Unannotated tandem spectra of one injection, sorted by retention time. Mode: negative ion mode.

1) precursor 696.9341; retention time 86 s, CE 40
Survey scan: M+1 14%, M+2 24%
* 59.0140=92.48%
* 65.0181=12.08%
* 110.9949=11.67%
* 141.0175=100.00%
* 208.8969=13.67%
* 223.0205=24.60%
* 302.3047=20.70%
* 305.0247=26.17%
* 320.9951=15.26%
* 501.5768=13.39%

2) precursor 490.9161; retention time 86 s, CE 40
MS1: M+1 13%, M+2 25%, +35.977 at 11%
* 59.0141=100.00%
* 73.1012=13.21%
* 141.0174=41.24%
* 156.9915=55.18%
* 233.8123=14.39%
* 336.0993=15.81%

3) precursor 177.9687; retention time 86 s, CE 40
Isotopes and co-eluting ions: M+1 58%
* 59.0140=100.00%
* 78.9594=4.19%
* 79.9576=2.08%
* 80.9654=2.72%
* 90.9237=4.89%
* 91.9212=4.23%
* 91.9313=2.19%
* 96.9698=8.09%
* 151.9528=4.03%
* 177.9683=3.32%

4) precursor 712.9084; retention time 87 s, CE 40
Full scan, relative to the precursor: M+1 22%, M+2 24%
* 59.0140=100.00%
* 134.8843=14.49%
* 141.0167=82.76%
* 146.0815=14.45%
* 302.2961=15.22%
* 320.9971=21.41%

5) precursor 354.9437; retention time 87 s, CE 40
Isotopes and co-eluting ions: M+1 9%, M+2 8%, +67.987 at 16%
* 59.0140=100.00%
* 76.9375=11.21%
* 77.9506=11.26%
* 156.9910=25.85%
* 234.1575=12.09%
* 302.2953=25.61%

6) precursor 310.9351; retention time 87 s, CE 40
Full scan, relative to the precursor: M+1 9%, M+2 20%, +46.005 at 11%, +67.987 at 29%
* 59.0139=100.00%
* 78.9589=23.03%
* 90.9403=19.80%
* 249.0325=26.15%
* 302.3050=38.11%

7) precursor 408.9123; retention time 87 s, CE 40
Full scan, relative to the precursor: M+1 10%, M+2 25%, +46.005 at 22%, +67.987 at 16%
* 59.0140=100.00%
* 156.9914=53.12%
* 302.2788=68.90%
* 302.3164=43.29%

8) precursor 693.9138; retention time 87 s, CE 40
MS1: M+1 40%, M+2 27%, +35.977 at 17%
* 59.0139=100.00%
* 60.0488=38.82%
* 184.2001=43.02%
* 222.0100=38.53%
* 235.9732=61.96%
* 251.2119=41.50%
* 355.0694=40.48%
* 373.1667=37.65%

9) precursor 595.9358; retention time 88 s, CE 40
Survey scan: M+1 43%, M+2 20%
* 53.0834=30.71%
* 59.0140=94.97%
* 163.9620=35.50%
* 235.2381=32.15%
* 235.9733=50.49%
* 241.9881=33.81%
* 302.3040=100.00%
* 383.3035=41.48%
* 472.1199=39.58%

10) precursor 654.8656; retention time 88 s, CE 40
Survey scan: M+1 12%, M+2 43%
* 59.0141=100.00%
* 101.1412=27.76%
* 116.9346=27.49%
* 141.0173=84.33%
* 262.9562=59.67%
* 272.9343=27.78%
* 300.0751=30.96%
* 302.2695=32.91%
* 302.3028=73.05%
* 360.9334=98.97%
* 508.7071=31.71%
* 592.2574=30.42%
* 635.4004=39.09%

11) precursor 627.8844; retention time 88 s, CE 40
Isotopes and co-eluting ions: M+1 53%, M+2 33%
* 58.9284=46.29%
* 59.0139=53.27%
* 302.2757=100.00%
* 343.1013=49.71%
* 448.1978=50.78%

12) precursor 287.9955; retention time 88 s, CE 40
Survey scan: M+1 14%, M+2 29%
* 59.0140=100.00%
* 65.0406=9.25%
* 78.9912=9.89%
* 125.9653=9.25%
* 159.9755=9.67%
* 284.0862=9.61%
* 284.7033=9.80%

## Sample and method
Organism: Mus musculus
MS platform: Thermo Q Exactive HF hybrid Orbitrap
Study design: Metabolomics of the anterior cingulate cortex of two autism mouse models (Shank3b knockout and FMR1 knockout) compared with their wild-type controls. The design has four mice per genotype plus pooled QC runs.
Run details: genotype: FMR1 knockout; material: anterior cingulate cortex; chromatography: Reversed phase; Thermo Hypersil GOLD aQ (100 x 2.1mm,1.9um); treatment: KO; sample source: Anterior Cingulate Cortex
Title: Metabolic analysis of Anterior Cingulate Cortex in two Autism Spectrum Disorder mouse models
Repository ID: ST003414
